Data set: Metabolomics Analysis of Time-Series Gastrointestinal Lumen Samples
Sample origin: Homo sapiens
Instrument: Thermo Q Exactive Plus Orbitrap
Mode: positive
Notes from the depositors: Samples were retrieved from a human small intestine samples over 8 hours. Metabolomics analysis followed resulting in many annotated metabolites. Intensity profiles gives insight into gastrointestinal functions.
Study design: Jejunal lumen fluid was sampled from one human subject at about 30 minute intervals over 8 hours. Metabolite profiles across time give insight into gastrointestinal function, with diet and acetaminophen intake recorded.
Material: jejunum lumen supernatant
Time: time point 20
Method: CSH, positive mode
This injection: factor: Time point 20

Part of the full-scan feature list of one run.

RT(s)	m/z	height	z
617	360.3249	1.1e5	-
617	350.2317	1.0e5	-
618	809.7457	1.1e5	-
618	140.0688	1.0e5	-
618	337.2556	9.8e4	-
618	385.3805	1.8e5	-
618	214.1164	1.4e5	-
618	805.5529	9.6e4	-
619	813.6975	2.8e5	-
619	257.1693	9.9e4	-
619	548.8308	1.1e5	-
620	456.8583	9.7e4	-
620	332.2211	9.4e4	-
620	214.0640	1.1e5	-
621	150.0273	2.7e5	-
621	214.0680	2.0e5	-
621	814.7009	1.4e5	-
621	198.1967	1.4e5	-
621	416.3750	1.3e5	-
621	844.8027	1.1e5	-
621	694.8346	9.4e4	-
622	142.0044	3.6e5	-
622	140.9979	1.2e5	-
622	682.8089	1.2e5	-
622	422.8836	2.4e5	-
622	836.7725	1.1e5	-
622	167.0346	1.0e5	-
622	431.2398	1.0e5	-
622	808.7424	1.6e5	-
622	534.4535	1.1e5	-
622	285.2913	9.1e4	-
623	312.2546	1.1e5	-
623	155.1549	9.9e4	-
623	214.0544	8.7e4	-
624	158.0639	9.3e4	-
624	372.3205	8.8e4	-
624	158.0217	9.3e4	-
625	213.2284	2.1e5	-
625	214.0609	1.2e5	-
626	214.1163	2.0e5	-
